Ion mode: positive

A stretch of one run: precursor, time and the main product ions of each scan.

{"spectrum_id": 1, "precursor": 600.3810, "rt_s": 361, "ions": [[89.060, 12.23], [102.079, 10.76], [133.089, 21.77], [134.106, 8.07], [177.111, 8.80], [221.076, 7.34], [221.134, 10.52], [378.214, 7.82], [521.354, 7.34], [537.649, 7.34], [589.888, 11.49], [597.871, 12.23], [598.404, 11.49], [600.380, 100.00]]}

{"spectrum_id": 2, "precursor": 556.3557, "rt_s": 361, "ions": [[85.102, 8.53], [89.060, 21.77], [124.080, 9.12], [145.085, 8.23], [221.136, 8.83], [250.954, 10.00], [276.062, 9.70], [474.929, 9.12], [512.380, 10.00], [531.828, 8.83], [552.246, 9.41], [553.345, 12.35], [554.404, 9.41], [556.350, 100.00]]}

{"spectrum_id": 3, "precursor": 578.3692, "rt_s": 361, "ions": [[102.064, 12.19], [117.094, 9.69], [124.077, 11.08], [178.115, 13.02], [210.107, 10.25], [212.951, 11.63], [325.084, 9.14], [451.181, 8.59], [459.220, 10.25], [478.401, 9.14], [489.228, 8.31], [536.171, 8.59], [576.401, 11.36], [578.362, 100.00]]}

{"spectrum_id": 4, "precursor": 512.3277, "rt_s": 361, "ions": [[133.081, 10.69], [137.141, 11.04], [177.114, 16.55], [188.103, 11.72], [196.085, 10.35], [206.903, 9.66], [218.093, 12.41], [224.010, 12.07], [298.162, 11.72], [317.116, 11.38], [353.115, 11.38], [364.067, 9.66], [509.299, 10.35], [512.327, 100.00]]}

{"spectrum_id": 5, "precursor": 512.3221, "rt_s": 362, "ions": [[85.103, 16.39], [98.106, 10.70], [119.087, 10.03], [133.086, 13.05], [137.055, 10.70], [177.111, 10.03], [210.119, 10.70], [255.063, 11.71], [339.049, 10.37], [367.015, 11.71], [509.811, 19.07], [509.972, 12.04], [510.327, 13.38], [512.324, 100.00]]}

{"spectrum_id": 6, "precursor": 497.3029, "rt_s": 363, "ions": [[175.094, 7.06], [184.076, 7.06], [193.120, 7.26], [227.202, 11.41], [282.278, 6.43], [291.148, 7.68], [297.092, 6.85], [331.161, 6.64], [340.006, 7.06], [343.334, 12.66], [367.268, 6.85], [476.301, 8.72], [494.299, 10.38], [497.301, 100.00]]}

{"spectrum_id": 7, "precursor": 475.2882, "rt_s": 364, "ions": [[145.015, 9.84], [177.120, 9.29], [214.978, 7.65], [227.202, 18.31], [228.210, 9.01], [312.108, 7.92], [396.158, 8.47], [451.166, 10.38], [454.178, 8.47], [455.332, 8.74], [472.280, 11.47], [472.345, 19.13], [473.337, 36.06], [475.291, 100.00]]}

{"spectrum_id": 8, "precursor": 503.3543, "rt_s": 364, "ions": [[81.075, 8.35], [151.069, 7.91], [164.102, 7.03], [188.100, 13.40], [240.985, 5.93], [379.153, 5.93], [415.188, 12.52], [433.194, 33.84], [451.204, 11.65], [456.220, 16.04], [458.235, 7.03], [486.974, 7.03], [501.345, 8.79], [503.359, 100.00]]}

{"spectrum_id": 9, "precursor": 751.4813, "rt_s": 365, "ions": [[159.119, 4.95], [226.940, 3.39], [300.915, 5.52], [325.216, 4.53], [378.942, 4.39], [385.177, 5.37], [423.784, 3.68], [486.194, 6.22], [526.981, 3.54], [655.751, 4.53], [685.674, 4.39], [717.436, 4.10], [733.572, 4.67], [751.483, 100.00]]}

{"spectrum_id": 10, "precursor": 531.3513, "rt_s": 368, "ions": [[87.044, 4.11], [123.079, 5.27], [138.032, 4.11], [167.010, 3.99], [263.127, 4.50], [284.031, 4.37], [369.235, 7.84], [371.252, 6.30], [375.190, 4.50], [387.239, 8.48], [388.251, 4.24], [513.329, 4.88], [529.396, 4.75], [531.353, 100.00]]}

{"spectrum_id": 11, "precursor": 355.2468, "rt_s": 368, "ions": [[85.100, 5.67], [89.041, 6.19], [93.069, 5.93], [111.082, 5.93], [157.020, 7.21], [245.064, 12.12], [270.097, 7.21], [287.121, 7.99], [291.206, 6.70], [297.264, 6.45], [323.041, 7.99], [339.281, 6.19], [345.077, 6.45], [355.246, 100.00]]}

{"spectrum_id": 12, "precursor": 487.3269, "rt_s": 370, "ions": [[85.102, 3.59], [87.045, 4.01], [89.063, 5.81], [119.084, 3.46], [176.928, 5.67], [217.076, 4.01], [225.106, 3.59], [260.160, 4.15], [331.116, 3.46], [416.460, 3.74], [485.305, 10.79], [485.351, 11.07], [485.407, 4.01], [487.323, 100.00]]}

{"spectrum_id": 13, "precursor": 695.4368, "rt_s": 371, "ions": [[83.081, 7.31], [144.075, 6.39], [164.105, 6.85], [243.150, 6.62], [324.912, 7.31], [333.197, 7.76], [401.218, 11.19], [519.346, 6.85], [526.097, 7.08], [557.153, 7.08], [667.878, 7.99], [692.968, 14.84], [693.482, 56.40], [695.439, 100.00]]}

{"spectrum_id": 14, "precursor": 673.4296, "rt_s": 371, "ions": [[85.101, 4.43], [102.067, 4.59], [146.095, 5.25], [175.153, 5.41], [215.109, 6.23], [234.189, 4.10], [243.153, 6.07], [428.228, 5.41], [542.166, 4.26], [580.239, 5.74], [670.917, 6.72], [671.386, 5.25], [671.452, 13.94], [673.425, 100.00]]}

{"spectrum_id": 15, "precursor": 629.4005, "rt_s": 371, "ions": [[165.059, 7.40], [185.087, 5.78], [210.109, 7.22], [225.879, 5.78], [282.278, 6.68], [353.211, 5.60], [516.337, 6.68], [545.350, 5.41], [596.537, 5.41], [606.011, 5.78], [626.380, 13.90], [626.916, 10.29], [627.424, 12.82], [629.394, 100.00]]}

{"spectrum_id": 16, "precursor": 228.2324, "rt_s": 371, "ions": [[102.091, 6.77], [107.084, 3.49], [121.099, 11.57], [131.978, 5.46], [179.033, 5.46], [183.009, 5.02], [207.114, 6.77], [209.167, 6.11], [209.189, 6.55], [219.090, 5.24], [228.234, 100.00]]}

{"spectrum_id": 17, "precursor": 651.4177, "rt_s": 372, "ions": [[89.056, 4.18], [156.987, 4.97], [184.072, 4.18], [221.132, 4.97], [243.160, 6.80], [251.070, 4.05], [547.137, 5.10], [555.331, 4.32], [576.774, 4.57], [604.894, 4.57], [634.050, 4.32], [648.948, 11.11], [649.445, 18.04], [651.410, 100.00]]}

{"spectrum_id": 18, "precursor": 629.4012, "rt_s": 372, "ions": [[89.061, 8.33], [133.087, 3.04], [155.053, 2.83], [168.111, 3.41], [177.111, 4.06], [221.139, 5.80], [243.174, 4.28], [265.164, 7.24], [283.178, 2.83], [621.302, 2.75], [626.392, 3.04], [626.915, 5.65], [627.401, 6.02], [629.397, 100.00]]}

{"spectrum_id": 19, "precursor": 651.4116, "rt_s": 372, "ions": [[86.105, 6.15], [89.062, 6.15], [114.135, 4.75], [133.084, 6.15], [146.098, 6.43], [177.114, 20.70], [215.091, 4.75], [221.137, 8.81], [253.159, 4.61], [640.810, 6.15], [645.565, 4.61], [648.943, 9.79], [649.444, 17.35], [651.412, 100.00]]}

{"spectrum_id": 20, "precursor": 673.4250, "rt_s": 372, "ions": [[89.061, 6.56], [131.060, 4.68], [177.111, 6.24], [199.133, 4.68], [221.137, 7.49], [265.160, 4.68], [367.264, 4.68], [535.289, 4.68], [550.765, 5.15], [629.379, 5.15], [640.531, 4.68], [670.948, 15.92], [671.445, 16.54], [673.422, 100.00]]}

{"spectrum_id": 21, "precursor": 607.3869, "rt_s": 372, "ions": [[133.088, 10.45], [146.096, 7.20], [199.123, 7.34], [205.037, 5.65], [221.141, 4.80], [265.193, 4.80], [353.938, 4.80], [445.236, 5.51], [461.227, 5.08], [516.814, 4.94], [569.310, 5.37], [604.881, 5.22], [605.420, 10.88], [607.383, 100.00]]}

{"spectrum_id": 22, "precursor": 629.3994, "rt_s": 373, "ions": [[89.060, 6.89], [133.084, 8.49], [177.110, 5.97], [243.143, 4.68], [364.706, 2.34], [457.134, 2.71], [505.786, 3.01], [538.329, 3.32], [618.410, 3.14], [618.896, 4.06], [626.395, 5.04], [626.925, 13.96], [627.422, 9.35], [629.400, 100.00]]}

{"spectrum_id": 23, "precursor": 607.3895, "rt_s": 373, "ions": [[89.059, 7.37], [133.090, 5.25], [171.009, 4.58], [177.110, 9.50], [199.126, 7.26], [221.136, 5.59], [318.051, 4.02], [435.326, 4.58], [603.424, 3.91], [604.035, 4.69], [604.381, 4.14], [604.906, 5.47], [605.418, 15.53], [607.383, 100.00]]}

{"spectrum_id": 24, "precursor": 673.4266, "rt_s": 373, "ions": [[89.058, 6.34], [133.087, 6.34], [257.180, 3.56], [325.133, 4.00], [327.208, 3.89], [331.154, 3.56], [350.215, 4.12], [560.344, 4.23], [573.329, 3.78], [620.753, 3.78], [670.408, 6.23], [670.947, 8.34], [671.447, 7.56], [673.425, 100.00]]}

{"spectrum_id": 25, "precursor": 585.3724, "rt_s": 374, "ions": [[85.103, 2.59], [89.058, 8.35], [99.118, 3.86], [113.132, 3.11], [133.088, 8.64], [177.114, 5.07], [222.135, 2.36], [251.156, 2.25], [460.792, 2.25], [574.883, 4.78], [582.359, 5.59], [582.888, 7.20], [583.391, 5.65], [585.373, 100.00]]}

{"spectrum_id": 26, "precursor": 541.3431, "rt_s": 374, "ions": [[89.059, 3.91], [127.147, 3.67], [141.128, 2.71], [155.098, 3.03], [177.113, 5.90], [199.121, 4.31], [210.131, 2.95], [243.149, 2.87], [283.176, 3.51], [439.250, 3.03], [538.355, 5.34], [538.842, 3.43], [539.357, 6.14], [541.345, 100.00]]}

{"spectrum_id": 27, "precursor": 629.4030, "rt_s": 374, "ions": [[85.100, 5.49], [87.044, 4.61], [177.121, 3.73], [199.125, 4.21], [221.140, 4.12], [244.941, 4.02], [373.050, 3.43], [617.771, 3.63], [618.403, 3.63], [626.382, 4.90], [626.884, 5.98], [626.931, 5.10], [627.402, 8.43], [629.395, 100.00]]}

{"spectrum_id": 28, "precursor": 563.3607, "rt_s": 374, "ions": [[85.101, 4.29], [177.112, 7.22], [199.139, 2.86], [221.115, 2.71], [232.124, 5.12], [243.160, 2.41], [314.051, 2.41], [345.755, 2.86], [442.696, 2.71], [560.850, 4.36], [561.327, 2.63], [561.401, 12.87], [561.464, 2.63], [563.359, 100.00]]}

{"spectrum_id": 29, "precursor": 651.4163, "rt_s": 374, "ions": [[85.103, 4.80], [89.061, 6.27], [133.086, 6.64], [149.098, 2.67], [261.033, 2.86], [270.031, 3.41], [349.173, 4.24], [530.335, 2.67], [640.420, 2.86], [641.416, 3.97], [641.780, 2.95], [648.962, 2.77], [649.441, 15.95], [651.413, 100.00]]}

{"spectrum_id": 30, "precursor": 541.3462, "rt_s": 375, "ions": [[85.102, 2.18], [90.064, 2.81], [133.085, 7.50], [155.098, 6.92], [166.097, 3.05], [177.111, 4.60], [188.100, 2.52], [199.121, 2.52], [221.135, 7.17], [531.363, 2.47], [538.333, 2.28], [538.847, 4.16], [539.358, 5.66], [541.343, 100.00]]}

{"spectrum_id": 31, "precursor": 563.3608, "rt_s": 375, "ions": [[89.061, 11.43], [133.086, 6.96], [177.109, 4.77], [199.125, 3.71], [221.138, 8.33], [233.072, 3.33], [276.161, 2.57], [480.219, 2.80], [547.175, 2.95], [552.357, 3.18], [560.372, 7.57], [560.850, 4.77], [561.382, 5.60], [563.357, 100.00]]}

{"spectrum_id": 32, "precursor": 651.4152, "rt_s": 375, "ions": [[86.101, 7.71], [90.062, 3.85], [133.087, 8.09], [146.090, 4.23], [155.089, 4.73], [161.120, 4.23], [199.130, 4.73], [221.136, 5.22], [309.691, 3.85], [322.193, 4.35], [648.915, 12.07], [649.371, 5.60], [649.462, 7.96], [651.413, 100.00]]}

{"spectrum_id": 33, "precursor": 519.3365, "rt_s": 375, "ions": [[89.061, 12.60], [133.083, 10.88], [211.131, 8.40], [265.249, 7.44], [339.279, 6.30], [353.216, 7.82], [358.295, 6.11], [365.301, 8.01], [463.261, 6.30], [516.324, 26.90], [516.525, 8.78], [517.332, 18.13], [517.376, 19.47], [519.337, 100.00]]}

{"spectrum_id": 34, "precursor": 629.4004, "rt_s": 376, "ions": [[87.044, 5.21], [89.058, 4.37], [113.130, 3.44], [133.087, 6.88], [221.133, 4.46], [254.142, 3.07], [333.188, 3.44], [345.244, 2.79], [393.220, 2.79], [607.657, 2.70], [626.366, 4.65], [626.892, 6.32], [627.421, 8.75], [629.397, 100.00]]}

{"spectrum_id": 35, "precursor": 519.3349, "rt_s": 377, "ions": [[81.070, 3.72], [89.059, 4.24], [133.082, 5.53], [155.106, 4.24], [166.090, 3.80], [177.108, 4.75], [265.250, 4.58], [339.292, 6.65], [516.326, 6.05], [516.353, 5.27], [516.835, 6.14], [517.336, 6.14], [517.365, 4.84], [519.330, 100.00]]}

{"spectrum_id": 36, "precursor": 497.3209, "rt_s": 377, "ions": [[133.088, 8.48], [168.113, 4.99], [196.087, 5.36], [199.124, 6.73], [220.104, 4.11], [221.142, 4.49], [227.203, 6.11], [257.196, 5.73], [291.093, 5.49], [393.202, 7.98], [476.386, 4.86], [486.326, 7.98], [494.320, 7.73], [497.322, 100.00]]}

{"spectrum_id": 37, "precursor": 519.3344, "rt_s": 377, "ions": [[85.099, 2.46], [133.083, 4.80], [144.077, 3.84], [155.099, 3.54], [175.090, 2.82], [177.110, 3.90], [189.054, 2.28], [221.136, 5.82], [265.259, 3.96], [516.327, 7.37], [516.372, 2.64], [516.828, 2.64], [517.361, 8.28], [519.333, 100.00]]}

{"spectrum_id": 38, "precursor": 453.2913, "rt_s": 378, "ions": [[89.062, 11.06], [133.085, 14.16], [146.098, 7.08], [155.101, 6.41], [177.160, 9.52], [190.121, 6.86], [225.056, 7.30], [265.165, 9.29], [282.279, 9.95], [351.705, 9.52], [393.295, 12.39], [450.787, 15.49], [451.763, 9.07], [453.289, 100.00]]}

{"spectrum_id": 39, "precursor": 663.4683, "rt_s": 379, "ions": [[133.092, 3.26], [199.091, 3.26], [257.196, 4.07], [279.204, 6.87], [289.171, 3.38], [301.215, 3.49], [313.167, 3.26], [393.312, 3.26], [593.862, 3.26], [607.377, 3.73], [619.321, 4.77], [643.317, 3.38], [661.449, 34.94], [663.464, 100.00]]}

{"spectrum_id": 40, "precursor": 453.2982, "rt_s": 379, "ions": [[89.060, 6.68], [124.081, 7.12], [134.092, 5.79], [177.106, 6.23], [178.115, 4.90], [200.114, 5.49], [249.218, 4.75], [368.329, 6.23], [393.191, 6.68], [418.440, 6.38], [450.298, 5.64], [450.765, 7.27], [450.785, 7.12], [453.294, 100.00]]}

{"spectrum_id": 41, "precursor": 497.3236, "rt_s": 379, "ions": [[85.102, 5.58], [89.060, 6.40], [124.083, 3.15], [133.087, 12.03], [144.073, 2.70], [177.112, 8.74], [210.118, 3.38], [254.146, 2.75], [327.196, 3.29], [479.998, 2.66], [486.325, 4.73], [494.315, 4.28], [495.317, 4.86], [497.321, 100.00]]}

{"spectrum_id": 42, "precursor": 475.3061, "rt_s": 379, "ions": [[85.106, 3.50], [89.060, 5.26], [133.084, 4.35], [177.113, 4.83], [188.101, 2.59], [210.118, 3.15], [251.081, 3.78], [276.152, 3.57], [301.214, 3.29], [454.256, 3.57], [472.302, 5.40], [472.797, 3.64], [473.344, 26.71], [475.307, 100.00]]}

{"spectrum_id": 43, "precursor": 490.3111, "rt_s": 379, "ions": [[83.084, 7.02], [145.967, 6.49], [253.030, 5.79], [316.225, 5.26], [395.227, 5.97], [424.253, 6.14], [446.444, 6.32], [457.312, 6.67], [487.301, 18.59], [487.355, 27.54], [487.801, 16.49], [488.359, 8.42], [488.392, 10.00], [490.315, 100.00]]}

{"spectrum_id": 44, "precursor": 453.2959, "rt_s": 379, "ions": [[85.103, 11.07], [89.059, 13.93], [133.088, 7.03], [155.098, 10.83], [190.976, 3.93], [280.266, 5.83], [283.172, 6.90], [307.126, 5.24], [371.239, 3.93], [432.254, 6.43], [443.305, 4.05], [450.289, 12.98], [450.783, 10.36], [453.295, 100.00]]}

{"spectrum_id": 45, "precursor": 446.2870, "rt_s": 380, "ions": [[81.069, 4.90], [89.058, 3.75], [124.084, 6.77], [125.135, 2.69], [133.087, 4.97], [172.127, 3.26], [199.133, 4.97], [232.124, 3.67], [233.070, 5.14], [443.331, 10.28], [443.773, 3.67], [444.284, 3.67], [444.333, 10.36], [446.287, 100.00]]}

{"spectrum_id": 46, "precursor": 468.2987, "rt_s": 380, "ions": [[133.085, 8.89], [157.081, 3.68], [166.088, 4.81], [181.040, 4.40], [207.056, 5.01], [265.170, 3.99], [283.173, 11.25], [293.146, 3.38], [393.198, 4.09], [450.277, 3.27], [465.417, 12.17], [465.791, 6.54], [466.286, 6.13], [468.299, 100.00]]}

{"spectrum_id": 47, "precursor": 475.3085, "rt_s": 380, "ions": [[85.099, 4.32], [89.059, 6.36], [131.068, 3.18], [133.088, 7.42], [177.112, 9.45], [301.220, 3.18], [307.327, 3.02], [373.213, 4.32], [393.252, 2.93], [472.307, 6.11], [472.793, 5.79], [473.291, 3.02], [473.345, 42.94], [475.308, 100.00]]}

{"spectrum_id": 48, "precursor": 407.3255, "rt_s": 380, "ions": [[80.940, 2.96], [117.088, 3.09], [134.089, 3.95], [135.117, 5.06], [172.067, 3.83], [177.099, 2.72], [233.072, 2.96], [280.937, 2.47], [300.979, 3.09], [333.694, 3.83], [341.085, 2.35], [359.215, 2.35], [371.152, 3.46], [407.328, 100.00]]}

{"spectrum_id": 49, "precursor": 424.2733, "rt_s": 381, "ions": [[85.104, 4.57], [124.078, 3.85], [128.061, 3.33], [133.087, 8.31], [151.112, 3.74], [155.099, 3.43], [177.112, 9.36], [221.135, 6.13], [247.011, 3.74], [283.087, 3.33], [375.209, 4.26], [409.304, 3.85], [421.766, 17.98], [424.274, 100.00]]}

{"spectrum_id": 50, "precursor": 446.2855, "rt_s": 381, "ions": [[89.061, 16.58], [133.089, 15.44], [155.101, 7.09], [254.950, 3.80], [262.126, 3.92], [301.091, 3.92], [340.713, 3.92], [435.294, 4.56], [443.275, 10.00], [443.332, 17.85], [443.785, 7.47], [444.275, 3.92], [444.338, 32.91], [446.287, 100.00]]}

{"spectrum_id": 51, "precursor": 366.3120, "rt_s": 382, "ions": [[111.054, 27.98], [123.120, 3.76], [128.083, 100.00], [133.084, 3.93], [135.120, 5.08], [185.983, 3.93], [209.016, 3.76], [212.142, 5.89], [232.117, 4.75], [232.890, 3.93], [308.189, 3.76], [317.114, 3.76], [339.196, 4.42], [366.313, 52.20]]}

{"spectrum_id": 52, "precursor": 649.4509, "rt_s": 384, "ions": [[647.409, 0.62], [649.451, 100.00]]}

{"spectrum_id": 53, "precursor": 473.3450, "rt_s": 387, "ions": [[133.087, 0.67], [473.344, 100.00]]}

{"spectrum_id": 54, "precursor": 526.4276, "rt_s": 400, "ions": [[89.062, 19.32], [133.083, 21.85], [134.080, 10.30], [177.114, 20.59], [178.118, 8.61], [183.217, 7.56], [221.132, 8.19], [283.166, 8.83], [327.202, 32.15], [328.205, 8.83], [509.404, 100.00], [510.419, 13.87], [511.411, 16.38], [526.428, 65.14]]}

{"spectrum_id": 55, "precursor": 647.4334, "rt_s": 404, "ions": [[204.061, 6.49], [245.148, 6.75], [247.248, 8.57], [253.204, 7.79], [270.305, 7.53], [391.289, 19.23], [406.993, 7.53], [407.259, 12.99], [409.264, 6.75], [481.322, 7.79], [582.363, 6.75], [618.757, 6.75], [644.008, 7.28], [647.433, 100.00]]}

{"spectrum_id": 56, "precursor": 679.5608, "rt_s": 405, "ions": [[237.108, 5.68], [279.234, 5.87], [324.915, 6.07], [355.273, 7.83], [356.208, 5.28], [365.269, 5.48], [388.288, 17.22], [391.292, 100.00], [392.303, 15.66], [407.267, 5.48], [425.273, 6.07], [675.915, 7.24], [677.421, 16.05], [677.495, 10.57]]}

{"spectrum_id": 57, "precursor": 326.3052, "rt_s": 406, "ions": [[97.066, 8.16], [97.101, 6.88], [109.101, 5.87], [133.081, 9.69], [154.124, 6.12], [191.176, 6.63], [200.104, 7.65], [207.060, 6.63], [247.130, 10.21], [283.087, 6.88], [307.248, 14.28], [309.280, 16.32], [311.684, 7.40], [326.307, 100.00]]}

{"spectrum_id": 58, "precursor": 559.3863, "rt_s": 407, "ions": [[80.948, 7.73], [110.973, 6.48], [148.108, 7.23], [181.085, 5.49], [260.995, 5.73], [320.194, 5.98], [368.337, 6.73], [370.746, 5.73], [391.279, 9.97], [432.218, 5.49], [475.299, 6.98], [500.403, 5.73], [556.111, 6.73], [559.382, 100.00]]}

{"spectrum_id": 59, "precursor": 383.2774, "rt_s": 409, "ions": [[95.014, 81.11], [127.088, 67.59], [171.026, 64.87], [177.039, 62.16], [178.132, 100.00], [194.022, 64.87], [200.973, 72.96], [207.075, 62.16], [231.067, 70.30], [280.228, 64.87], [298.174, 67.59], [355.236, 67.59], [365.318, 91.91], [375.947, 64.87]]}

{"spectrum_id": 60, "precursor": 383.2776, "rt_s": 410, "ions": [[95.086, 6.93], [130.096, 5.78], [136.947, 8.38], [163.003, 7.81], [171.024, 7.81], [183.040, 7.81], [193.001, 5.49], [325.047, 6.36], [327.227, 6.93], [360.195, 6.07], [368.298, 6.36], [376.754, 8.38], [381.317, 6.65], [383.277, 100.00]]}

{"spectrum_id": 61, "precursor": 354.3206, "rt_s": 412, "ions": [[75.027, 100.00], [127.094, 49.04], [181.077, 49.04], [229.070, 45.28], [247.084, 86.78], [281.130, 79.21], [291.123, 62.26], [306.119, 50.93], [307.307, 43.39], [335.283, 69.77], [337.258, 64.12], [341.180, 47.15], [343.200, 66.05], [349.317, 54.69]]}

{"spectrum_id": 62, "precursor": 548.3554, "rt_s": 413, "ions": [[210.123, 7.23], [227.186, 6.99], [254.939, 7.23], [286.224, 9.16], [382.725, 8.44], [394.353, 9.16], [404.792, 7.71], [439.758, 7.23], [485.227, 8.44], [515.658, 8.92], [537.870, 7.47], [545.401, 27.22], [546.404, 7.23], [548.351, 100.00]]}

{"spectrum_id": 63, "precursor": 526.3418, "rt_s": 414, "ions": [[127.017, 5.18], [183.078, 5.78], [217.162, 4.58], [224.962, 4.38], [227.057, 4.38], [308.219, 4.78], [390.918, 4.98], [445.285, 4.58], [466.337, 6.37], [515.854, 9.36], [516.266, 5.78], [523.246, 6.57], [524.337, 10.16], [526.337, 100.00]]}

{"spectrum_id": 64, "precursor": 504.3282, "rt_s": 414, "ions": [[102.067, 5.20], [133.088, 10.78], [168.108, 5.58], [177.121, 6.32], [185.073, 5.39], [196.082, 6.32], [221.140, 8.00], [236.144, 7.62], [340.183, 5.02], [350.273, 5.39], [395.232, 5.39], [501.378, 8.92], [502.383, 5.39], [504.326, 100.00]]}

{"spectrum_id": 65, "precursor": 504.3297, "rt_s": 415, "ions": [[89.059, 7.14], [134.079, 3.77], [155.097, 3.90], [179.972, 4.04], [211.116, 3.63], [220.975, 3.77], [225.080, 6.73], [313.270, 4.04], [351.717, 4.98], [492.273, 5.25], [493.365, 3.90], [493.846, 6.60], [501.367, 11.04], [504.325, 100.00]]}

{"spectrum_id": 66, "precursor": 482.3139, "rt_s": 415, "ions": [[89.058, 9.34], [133.084, 4.35], [155.097, 4.19], [165.968, 4.83], [175.085, 4.03], [178.098, 4.67], [234.043, 4.99], [235.138, 4.99], [418.847, 4.51], [421.359, 6.44], [479.351, 6.28], [479.432, 5.80], [480.375, 4.19], [482.316, 100.00]]}

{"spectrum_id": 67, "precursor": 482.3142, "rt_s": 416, "ions": [[85.096, 3.25], [99.122, 2.68], [133.087, 3.33], [148.006, 2.68], [177.115, 3.25], [211.130, 3.74], [254.147, 5.29], [308.742, 2.76], [328.666, 2.85], [394.315, 3.82], [421.337, 3.82], [471.320, 4.47], [479.307, 5.85], [482.314, 100.00]]}

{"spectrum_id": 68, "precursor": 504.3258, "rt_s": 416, "ions": [[134.101, 8.73], [147.041, 6.35], [166.090, 7.34], [206.042, 5.55], [210.116, 6.15], [242.158, 8.93], [285.285, 7.54], [366.253, 5.75], [459.284, 6.55], [501.321, 10.31], [501.388, 12.30], [502.353, 5.95], [502.379, 7.34], [504.330, 100.00]]}

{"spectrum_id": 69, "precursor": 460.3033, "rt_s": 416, "ions": [[89.059, 12.55], [93.071, 8.91], [131.069, 6.68], [136.121, 5.67], [188.103, 6.07], [218.008, 7.69], [275.269, 5.87], [419.225, 5.47], [423.296, 5.47], [433.257, 6.68], [442.334, 5.47], [457.350, 10.12], [458.328, 11.54], [460.302, 100.00]]}

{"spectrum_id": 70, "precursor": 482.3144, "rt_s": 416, "ions": [[89.059, 3.02], [210.110, 3.55], [221.135, 2.42], [330.230, 2.57], [373.206, 3.93], [374.268, 2.65], [381.231, 2.27], [405.298, 2.42], [421.351, 2.65], [434.256, 2.65], [471.325, 7.18], [472.353, 3.25], [479.806, 3.78], [482.313, 100.00]]}

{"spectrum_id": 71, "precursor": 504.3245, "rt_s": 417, "ions": [[89.058, 7.98], [128.984, 7.18], [221.134, 15.69], [232.125, 8.25], [249.173, 5.85], [293.208, 8.25], [298.170, 5.85], [330.243, 7.18], [427.325, 10.64], [481.919, 7.18], [501.313, 7.45], [501.380, 7.45], [502.349, 14.37], [504.328, 100.00]]}

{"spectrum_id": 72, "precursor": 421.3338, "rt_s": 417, "ions": [[115.971, 100.00], [176.990, 40.90], [191.152, 75.03], [217.048, 38.64], [237.110, 56.83], [251.052, 84.07], [288.094, 77.29], [330.227, 43.19], [331.270, 77.29], [359.248, 63.62], [393.315, 52.29], [419.314, 40.90]]}

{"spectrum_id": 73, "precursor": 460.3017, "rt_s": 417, "ions": [[85.103, 2.85], [89.059, 3.17], [127.146, 2.73], [133.090, 4.50], [166.087, 3.80], [177.111, 2.53], [186.115, 2.22], [188.101, 2.35], [255.149, 2.47], [437.239, 3.04], [457.291, 2.35], [457.356, 5.26], [458.361, 3.23], [460.301, 100.00]]}

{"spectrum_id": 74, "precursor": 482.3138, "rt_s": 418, "ions": [[177.116, 4.99], [188.107, 4.99], [205.096, 5.82], [207.138, 5.16], [276.155, 4.16], [277.013, 4.82], [311.285, 3.99], [313.287, 5.82], [350.173, 4.66], [373.212, 4.16], [417.305, 4.49], [471.326, 5.49], [479.312, 10.98], [482.313, 100.00]]}

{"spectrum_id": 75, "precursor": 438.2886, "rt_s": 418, "ions": [[85.099, 8.06], [87.046, 5.77], [89.061, 8.97], [102.066, 4.86], [133.092, 8.36], [135.118, 4.41], [155.146, 3.34], [252.084, 6.08], [271.974, 4.41], [335.988, 5.17], [430.425, 3.34], [435.775, 5.01], [436.383, 3.19], [438.288, 100.00]]}

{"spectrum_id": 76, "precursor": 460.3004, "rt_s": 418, "ions": [[133.084, 6.60], [155.095, 5.52], [187.941, 6.60], [199.132, 4.60], [245.010, 4.60], [251.078, 4.29], [265.013, 3.68], [304.943, 3.53], [411.409, 3.83], [423.149, 5.22], [431.977, 3.53], [457.337, 4.29], [458.350, 3.53], [460.299, 100.00]]}

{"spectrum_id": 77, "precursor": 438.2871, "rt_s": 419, "ions": [[89.060, 4.35], [124.080, 4.84], [133.066, 4.19], [155.099, 9.84], [168.062, 4.03], [232.129, 7.10], [259.135, 4.19], [277.107, 6.61], [329.186, 4.03], [353.275, 7.58], [435.354, 10.81], [435.779, 4.35], [436.361, 8.87], [438.292, 100.00]]}

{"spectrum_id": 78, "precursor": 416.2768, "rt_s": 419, "ions": [[88.077, 7.39], [130.088, 6.10], [133.090, 9.61], [178.112, 6.10], [199.126, 9.43], [311.313, 5.73], [331.213, 12.57], [332.228, 6.84], [333.144, 5.73], [371.216, 6.29], [395.370, 7.03], [396.365, 9.98], [413.768, 6.10], [416.275, 100.00]]}

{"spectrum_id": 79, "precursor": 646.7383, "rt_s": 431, "ions": [[113.072, 18.44], [168.111, 29.78], [223.123, 19.14], [293.173, 24.82], [344.750, 25.53], [428.230, 20.56], [451.797, 24.11], [603.509, 19.14], [607.029, 21.27], [643.405, 21.98], [644.005, 100.00], [644.585, 29.78], [645.081, 36.18], [646.730, 92.18]]}

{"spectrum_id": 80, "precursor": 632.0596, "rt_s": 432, "ions": [[80.057, 31.30], [106.013, 18.32], [124.082, 22.89], [134.092, 25.18], [142.949, 18.32], [243.156, 37.40], [276.159, 27.47], [600.020, 19.08], [622.641, 24.42], [625.058, 27.47], [628.405, 35.88], [629.404, 38.92], [630.421, 70.98], [632.058, 100.00]]}

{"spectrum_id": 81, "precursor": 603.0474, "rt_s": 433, "ions": [[89.059, 14.17], [133.084, 13.37], [146.098, 12.15], [167.090, 12.55], [177.114, 12.55], [188.115, 15.39], [203.178, 12.55], [206.777, 11.74], [600.424, 12.96], [600.703, 20.65], [601.036, 21.86], [601.362, 13.37], [601.395, 14.98], [603.042, 100.00]]}

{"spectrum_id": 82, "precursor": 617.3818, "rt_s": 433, "ions": [[245.934, 51.34], [246.922, 34.23], [247.935, 43.58], [267.938, 41.63], [289.948, 30.73], [393.970, 37.34], [411.991, 33.07], [413.977, 33.07], [415.968, 35.02], [455.987, 26.06], [540.009, 100.00], [558.014, 70.81], [615.734, 48.25], [617.387, 92.20]]}

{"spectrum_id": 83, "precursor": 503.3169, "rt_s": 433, "ions": [[154.945, 3.81], [201.011, 4.23], [333.021, 3.38], [359.236, 3.38], [365.056, 4.65], [366.152, 3.81], [446.352, 5.08], [454.150, 4.02], [476.789, 4.44], [500.313, 6.56], [500.744, 4.65], [501.122, 4.02], [501.251, 4.86], [501.385, 100.00]]}

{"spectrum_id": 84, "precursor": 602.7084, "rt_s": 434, "ions": [[99.118, 5.67], [166.092, 5.94], [177.110, 8.31], [235.817, 5.01], [241.134, 5.15], [264.720, 4.62], [309.175, 4.75], [313.315, 5.15], [445.412, 5.41], [581.082, 4.49], [582.346, 4.75], [595.706, 11.08], [601.051, 8.58], [602.709, 100.00]]}

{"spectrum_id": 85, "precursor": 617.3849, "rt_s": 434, "ions": [[204.985, 19.73], [243.942, 20.00], [245.936, 26.12], [247.933, 25.56], [265.942, 26.12], [269.939, 25.27], [287.951, 23.89], [331.957, 24.72], [351.969, 19.45], [393.971, 36.67], [477.981, 25.00], [540.008, 75.29], [558.011, 36.38], [617.381, 100.00]]}

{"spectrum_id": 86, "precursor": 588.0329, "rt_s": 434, "ions": [[82.947, 7.50], [89.061, 22.95], [133.088, 18.64], [221.115, 7.95], [254.149, 8.18], [280.316, 9.54], [309.164, 7.95], [321.176, 13.18], [375.208, 7.27], [528.755, 7.73], [585.384, 9.09], [586.020, 14.32], [586.389, 23.40], [588.030, 100.00]]}

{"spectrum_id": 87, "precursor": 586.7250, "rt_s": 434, "ions": [[89.061, 100.00], [115.073, 90.45], [124.078, 69.05], [168.105, 88.06], [169.071, 64.28], [219.018, 69.05], [250.796, 69.05], [328.187, 69.05], [333.191, 90.45], [369.316, 66.67], [479.258, 61.89], [577.634, 73.78], [581.037, 66.67], [584.631, 64.28]]}

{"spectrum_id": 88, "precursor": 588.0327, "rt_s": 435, "ions": [[89.062, 4.84], [125.129, 5.86], [133.088, 5.30], [177.110, 8.90], [232.128, 5.63], [239.166, 4.06], [265.145, 4.62], [279.837, 4.39], [344.748, 4.62], [581.035, 5.52], [585.388, 10.03], [586.033, 7.44], [586.365, 9.24], [588.029, 100.00]]}

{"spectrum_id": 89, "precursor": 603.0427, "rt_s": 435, "ions": [[136.078, 9.95], [144.078, 8.68], [188.096, 6.89], [190.099, 6.89], [233.062, 7.65], [314.858, 9.44], [344.254, 14.54], [384.202, 6.38], [588.412, 6.89], [594.018, 12.76], [596.052, 7.40], [600.689, 13.27], [601.396, 14.54], [603.043, 100.00]]}

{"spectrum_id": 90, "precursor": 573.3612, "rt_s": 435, "ions": [[133.086, 5.81], [166.097, 7.75], [188.104, 5.95], [267.080, 4.01], [287.181, 3.87], [313.318, 4.43], [338.856, 4.15], [432.307, 5.67], [483.399, 4.01], [485.345, 4.70], [563.124, 4.57], [566.019, 9.13], [571.706, 11.07], [573.357, 100.00]]}

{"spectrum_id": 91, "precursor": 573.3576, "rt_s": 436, "ions": [[85.101, 5.62], [89.060, 3.22], [199.133, 2.40], [210.113, 3.22], [250.804, 2.40], [256.709, 3.59], [265.160, 3.07], [309.176, 2.62], [310.307, 2.40], [553.837, 2.47], [566.368, 4.49], [571.348, 4.04], [571.403, 3.22], [573.355, 100.00]]}
